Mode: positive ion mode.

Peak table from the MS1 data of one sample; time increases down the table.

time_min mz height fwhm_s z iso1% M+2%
0.61 108.513 6.8e3 3 - - -
0.61 120.018 6.7e3 4 - - -
0.61 236.970 6.6e3 2 - - -
0.61 216.017 4.5e3 3 - - -
0.61 94.039 4.4e3 3 - - -
0.61 87.999 4.2e3 3 - - -
0.61 341.059 3.4e3 2 - - -
0.61 394.982 3.4e3 3 - - -
0.61 97.005 3.1e3 1 - - -
0.61 237.989 2.0e4 4 - - -
0.61 126.524 3.6e3 3 - - -
0.61 677.198 3.2e3 7 1 24 -
0.62 255.997 3.5e3 3 - - -
0.64 229.152 8.1e3 4 - - -
0.64 258.946 8.4e3 3 - - -
0.65 128.950 1.5e4 200 - - -
0.65 349.109 4.8e3 4 - - -
0.66 218.977 3.8e3 3 - - -
0.66 255.945 3.6e3 3 - - -
0.66 185.022 3.4e3 3 - - -
0.66 241.979 3.0e3 4 - - -
0.66 420.145 7.3e3 3 - - -
0.66 258.943 6.0e3 2 - - -
0.67 203.150 3.0e3 3 - - -
0.68 282.119 1.0e4 4 1 12 -
0.68 150.076 3.9e3 3 - - -
0.68 405.208 5.1e3 4 1 22 -
0.69 125.515 3.1e3 3 - - -
0.70 130.049 2.1e4 3 - - -
0.70 136.014 1.5e4 3 - - -
0.70 158.152 6.1e3 3 - - -
0.70 255.006 5.3e3 3 - - -
0.70 167.996 4.8e3 3 - - -
0.70 227.032 4.5e3 3 - - -
0.70 198.023 3.2e3 4 - - -
0.70 232.013 8.2e3 4 - - -
0.70 273.038 6.2e3 3 - - -
0.70 278.020 3.8e3 3 - - -
0.70 84.043 3.7e3 4 - - -
0.72 112.977 3.9e3 13 - - -
0.73 258.943 4.3e3 3 - - -
0.74 249.152 4.5e3 5 - - -
0.75 165.046 6.0e3 12 2 15 -
0.75 218.977 4.7e3 7 - - -
0.76 208.942 3.0e3 4 - - -
0.77 142.976 1.3e4 17 - - -
0.77 185.022 4.8e3 9 - - -
0.77 139.985 4.4e3 22 - - -
0.78 159.968 9.0e3 76 - - -
0.78 218.151 7.7e3 17 - - -
0.78 187.055 4.4e3 18 - - -
0.78 203.035 6.5e3 11 - - -
0.78 255.942 5.4e3 8 - - -
0.78 184.001 3.5e3 17 - - -
0.79 220.023 5.1e3 7 - - -
0.79 272.933 3.5e3 6 - - -
0.79 290.945 5.5e3 11 - - -
0.79 231.910 3.8e3 4 - - -
0.79 130.015 3.4e3 12 - - -
0.80 273.955 8.9e3 9 - - -
0.81 206.048 1.2e4 6 - - -
0.81 257.979 4.4e3 3 - - -
0.81 126.989 3.5e3 24 - - -
0.81 357.075 3.1e3 10 - - -
0.82 118.121 7.1e3 14 - - -
0.82 145.000 3.1e3 14 - - -
0.83 185.559 3.3e3 18 - - -
0.83 181.025 7.5e3 4 - - -
0.84 203.007 1.4e4 4 - - -
0.84 113.034 5.5e3 5 - - -
0.84 364.065 3.0e3 8 - - -
0.85 261.057 1.7e4 6 - - -
0.85 329.028 1.5e4 6 1 14 -
0.85 171.534 5.2e3 6 - - -
0.85 313.050 3.0e3 6 - - -
0.85 152.056 2.0e4 8 - - -
0.85 162.527 3.8e3 6 - - -
0.85 364.060 3.6e3 5 - - -
0.86 162.531 3.2e3 5 - - -
0.86 258.094 1.2e4 4 - - -
0.87 283.024 1.1e4 4 - - -
0.87 317.996 8.7e3 4 1 14 -
0.87 301.072 3.4e3 5 - - -
0.87 464.095 3.4e3 3 1 27 -
0.87 103.053 3.0e3 4 - - -
0.87 283.020 1.1e4 3 - - -
0.87 401.100 8.5e3 3 1 21 -
0.87 121.063 8.2e3 4 1 10 -
0.87 120.051 7.5e3 4 - - -
0.87 349.986 5.2e3 4 - - -
0.87 241.156 3.4e3 4 - - -
0.87 231.904 3.1e3 3 - - -
0.88 204.062 1.2e4 4 - - -
0.88 118.064 8.9e3 3 - - -
0.88 250.054 4.7e3 3 1 23 15
0.88 220.026 6.9e3 4 - - -
0.88 615.211 5.2e3 4 1 29 -
0.89 249.152 3.5e3 5 - - -
0.90 324.075 5.5e3 3 1 17 -
0.90 170.012 4.2e3 4 - - -
